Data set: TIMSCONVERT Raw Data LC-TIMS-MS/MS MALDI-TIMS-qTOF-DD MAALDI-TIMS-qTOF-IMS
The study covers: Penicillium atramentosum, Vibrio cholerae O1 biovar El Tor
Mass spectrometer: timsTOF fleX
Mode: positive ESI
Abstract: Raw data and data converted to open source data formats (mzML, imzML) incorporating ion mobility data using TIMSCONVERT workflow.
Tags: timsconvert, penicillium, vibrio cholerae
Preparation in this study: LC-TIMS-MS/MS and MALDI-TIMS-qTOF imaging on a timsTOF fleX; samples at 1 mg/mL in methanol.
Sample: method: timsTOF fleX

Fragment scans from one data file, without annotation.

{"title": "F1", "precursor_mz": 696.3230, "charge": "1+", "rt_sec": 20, "mz_values": [696.326,692.345,691.830,685.340,684.844,684.839,684.343,684.339,684.335,684.314,682.311,640.205,632.793,628.008,393.182,181.097,153.105,129.112], "intensity_values": [29.3,26.4,28.9,100.0,71.1,26.8,31.0,29.3,54.4,39.7,32.6,25.5,28.9,35.1,28.4,36.0,27.2,29.3]}

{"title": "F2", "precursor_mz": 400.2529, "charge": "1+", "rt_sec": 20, "mz_values": [400.258,385.251,384.234,383.234,383.228,383.222,327.093,325.190,321.193,253.169,219.128,205.107,192.131,175.101,175.097,175.093,131.071,101.063], "intensity_values": [22.7,29.7,19.5,36.2,100.0,21.9,23.8,22.2,23.2,18.7,22.2,23.5,21.4,23.2,18.7,30.5,23.8,23.2]}

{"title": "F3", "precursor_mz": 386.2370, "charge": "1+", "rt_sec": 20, "mz_values": [371.240,371.231,371.228,371.216,369.251,342.226,300.057,283.173,249.140,245.056,239.152,235.156,191.132,133.085,132.908,101.063,101.061,97.026], "intensity_values": [37.9,60.0,100.0,39.5,43.6,36.9,35.9,39.0,44.1,46.1,39.0,40.0,39.5,51.8,36.4,47.7,40.5,42.6]}

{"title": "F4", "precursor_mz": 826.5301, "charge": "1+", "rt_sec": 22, "mz_values": [826.540,826.535,826.531,824.519,811.521,810.522,146.053,141.072,134.090,133.094,133.091,133.089,133.087,133.085,132.075,105.091,103.042,101.063], "intensity_values": [52.4,59.2,72.5,21.3,13.7,12.6,12.3,13.0,18.0,18.2,32.2,14.0,100.0,14.2,15.2,37.5,15.9,19.0]}

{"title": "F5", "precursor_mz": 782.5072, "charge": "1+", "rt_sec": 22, "mz_values": [782.515,782.510,782.506,780.822,780.465,780.452,780.443,768.472,765.448,249.175,235.156,191.134,147.105,147.103,133.089,133.087,127.078,103.041], "intensity_values": [43.3,74.9,52.9,11.5,13.3,9.3,8.5,9.1,11.1,10.5,10.9,15.5,12.2,14.4,100.0,20.2,15.8,11.1]}

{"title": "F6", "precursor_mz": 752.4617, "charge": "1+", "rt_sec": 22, "mz_values": [752.470,752.462,736.491,579.235,465.975,369.248,235.159,166.091,147.105,135.065,133.091,133.087,131.069,129.097,117.094,115.075,103.075,103.039], "intensity_values": [94.8,66.2,13.0,10.8,9.8,18.2,20.0,11.7,14.7,15.0,25.0,100.0,18.9,17.8,14.5,15.4,41.4,19.7]}

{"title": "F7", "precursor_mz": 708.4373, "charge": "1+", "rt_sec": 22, "mz_values": [708.446,708.442,708.438,708.433,708.429,692.416,691.439,691.414,674.413,395.231,279.188,178.119,175.101,141.034,134.092,133.089,133.087,131.073], "intensity_values": [60.9,41.6,100.0,68.3,18.0,9.4,8.7,10.7,10.7,9.7,9.1,10.2,11.4,15.2,14.9,16.0,23.8,10.2]}

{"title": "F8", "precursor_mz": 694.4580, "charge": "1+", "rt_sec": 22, "mz_values": [694.463,694.451,678.440,677.428,676.392,675.234,621.401,593.462,337.225,191.134,133.089,117.091,101.060], "intensity_values": [100.0,44.6,4.2,19.5,4.2,7.2,4.5,4.7,5.8,6.9,25.1,10.3,10.1]}

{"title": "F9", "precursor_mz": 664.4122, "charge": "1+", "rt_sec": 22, "mz_values": [664.420,664.416,664.412,664.408,664.404,630.379,572.375,501.345,367.238,221.133,191.129,133.091,133.089,133.087,103.076,103.041,102.060,101.058], "intensity_values": [100.0,37.6,38.9,21.0,46.6,10.5,9.3,9.8,9.4,10.5,10.6,16.3,26.0,15.5,13.2,10.8,10.4,10.2]}

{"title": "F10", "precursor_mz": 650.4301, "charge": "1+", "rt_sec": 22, "mz_values": [650.437,650.433,650.429,650.425,635.380,633.410,633.394,572.371,425.271,425.265,293.195,265.168,177.115,177.113,133.089,133.087,127.075,101.061], "intensity_values": [100.0,19.5,86.3,53.4,11.4,31.5,15.4,11.5,14.7,14.2,11.4,13.0,21.0,13.2,15.2,54.2,14.4,13.5]}

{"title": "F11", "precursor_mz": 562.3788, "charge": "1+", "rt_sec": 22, "mz_values": [562.385,562.382,562.378,546.360,546.324,545.360,545.356,469.303,341.224,337.222,311.214,243.155,147.101,133.091,133.085,115.073,115.057,95.053], "intensity_values": [37.5,85.9,100.0,24.2,16.0,40.1,22.7,18.8,13.8,16.0,13.0,17.5,12.6,13.8,27.5,17.5,14.3,13.9]}

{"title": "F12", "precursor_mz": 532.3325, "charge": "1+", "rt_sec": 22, "mz_values": [532.338,532.334,532.331,532.327,529.334,529.323,517.325,515.347,515.314,515.311,515.304,497.319,469.300,291.196,263.150,221.140,177.117,156.064], "intensity_values": [100.0,56.9,27.3,17.4,20.0,26.8,51.4,34.4,19.7,22.9,21.3,17.2,18.8,20.6,22.0,19.7,25.9,20.4]}
